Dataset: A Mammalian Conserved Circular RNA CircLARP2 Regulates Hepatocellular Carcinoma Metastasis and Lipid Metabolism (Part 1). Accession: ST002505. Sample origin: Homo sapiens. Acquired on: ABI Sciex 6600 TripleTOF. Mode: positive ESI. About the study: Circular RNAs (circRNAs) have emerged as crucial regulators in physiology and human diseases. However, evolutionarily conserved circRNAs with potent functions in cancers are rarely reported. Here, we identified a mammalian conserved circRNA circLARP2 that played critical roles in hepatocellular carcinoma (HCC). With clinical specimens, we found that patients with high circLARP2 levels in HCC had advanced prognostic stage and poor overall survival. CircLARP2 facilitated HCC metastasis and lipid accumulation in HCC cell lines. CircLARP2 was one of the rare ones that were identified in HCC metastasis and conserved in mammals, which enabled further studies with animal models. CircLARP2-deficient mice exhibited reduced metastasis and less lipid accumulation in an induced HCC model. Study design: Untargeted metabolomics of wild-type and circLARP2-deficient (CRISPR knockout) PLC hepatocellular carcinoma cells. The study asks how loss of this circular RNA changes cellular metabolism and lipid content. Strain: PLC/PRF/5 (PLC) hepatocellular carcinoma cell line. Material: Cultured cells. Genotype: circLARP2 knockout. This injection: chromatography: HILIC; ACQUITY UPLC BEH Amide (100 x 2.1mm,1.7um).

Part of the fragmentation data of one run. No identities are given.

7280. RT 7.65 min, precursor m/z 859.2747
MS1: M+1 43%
226.0663;0.026
568.1981;0.327
859.2720;1.000

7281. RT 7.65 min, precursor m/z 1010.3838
483.2026;0.333
528.1708;0.333
638.0344;0.333
859.2225;0.333
859.2843;0.333
859.3173;0.333
897.4136;0.333
897.4600;1.000

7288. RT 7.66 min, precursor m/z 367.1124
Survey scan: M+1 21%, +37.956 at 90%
44.0476;0.034
86.0986;0.034
90.0534;0.069
93.0462;0.069
95.0550;0.034
97.0297;0.034
110.0701;0.740
112.0813;0.034
142.0575;0.069
144.0120;0.034
156.0723;1.000
162.0266;0.069
167.9977;0.103
168.0141;0.137
184.0704;0.103
184.0799;0.069
212.0358;0.069
262.0466;0.069

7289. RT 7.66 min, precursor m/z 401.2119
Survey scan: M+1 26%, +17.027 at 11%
60.0535;0.142
70.0598;0.142
70.0669;0.214
97.0256;0.142
98.0345;0.071
102.0527;0.071
112.0858;0.071
116.0599;0.071
136.0543;0.071
136.0657;0.071
140.0747;0.071
175.1147;0.214
245.1118;0.142
250.0891;0.142
252.1020;0.142
272.1766;1.000
383.2110;0.142
401.2128;0.285

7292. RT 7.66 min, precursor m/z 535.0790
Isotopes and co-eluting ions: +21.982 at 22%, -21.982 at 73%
96.0536;0.073
112.0456;0.073
114.0686;0.073
132.0827;0.073
136.0493;0.218
212.0235;0.073
212.0399;0.073
216.0178;0.657
226.0705;0.666
228.0885;0.073
230.1155;0.073
234.0137;0.073
234.0287;0.218
306.0354;0.145
323.0356;0.073
324.0340;1.000
437.1415;0.073

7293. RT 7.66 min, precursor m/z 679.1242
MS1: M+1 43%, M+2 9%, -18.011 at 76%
70.0610;0.121
136.0608;0.484
235.0746;0.242
250.0935;0.242
274.9727;0.121
348.0695;1.000
427.9996;0.121
428.0258;0.484
428.0548;0.363
500.0426;0.603
539.0776;0.911
540.0308;0.481
540.0536;0.715
557.0488;0.242
557.0787;0.242
662.0883;0.242
662.1100;0.363
662.1389;0.363

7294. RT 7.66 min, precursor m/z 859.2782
204.0785;0.022
568.2115;0.239
815.2844;0.022
815.3206;0.022
856.6213;0.022
859.2885;1.000

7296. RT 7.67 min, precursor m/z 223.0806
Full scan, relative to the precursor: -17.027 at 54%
44.0513;0.041
56.0520;0.082
70.0634;0.082
81.0481;0.041
88.0221;0.205
94.0412;0.041
95.0290;0.082
100.0512;0.041
112.0516;1.000
134.0262;0.041
152.0868;0.041
207.0322;0.041

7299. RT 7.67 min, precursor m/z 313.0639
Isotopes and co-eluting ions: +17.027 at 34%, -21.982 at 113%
95.0591;0.333
110.0732;0.667
138.0895;0.333
138.1060;0.333
156.0233;1.000
198.0236;0.333

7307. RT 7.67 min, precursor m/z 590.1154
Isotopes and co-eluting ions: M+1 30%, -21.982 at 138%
152.0573;0.659
296.0929;0.329
317.0102;0.165
362.0445;0.165
426.9801;0.165
427.9796;0.494
428.0116;0.329
428.0232;0.165
443.0554;0.494
444.0172;0.494
444.0497;0.329
461.0767;1.000
461.1099;0.329
572.0739;0.329
572.0873;0.329
572.1108;0.659
572.1445;0.329
573.0490;0.165

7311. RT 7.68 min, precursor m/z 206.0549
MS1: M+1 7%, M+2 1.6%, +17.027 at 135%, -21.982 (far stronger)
80.0467;1.000
82.9978;1.000
84.0418;1.000
86.0635;1.000
86.0987;1.000
138.0498;1.000

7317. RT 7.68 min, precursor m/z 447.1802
70.0623;0.268
112.0814;0.134
126.0518;0.134
136.0396;0.134
158.0377;0.134
175.1167;0.403
195.0744;0.134
216.0201;0.268
218.0115;0.134
273.1096;0.134
290.1457;1.000
290.1744;0.134
341.0246;0.134
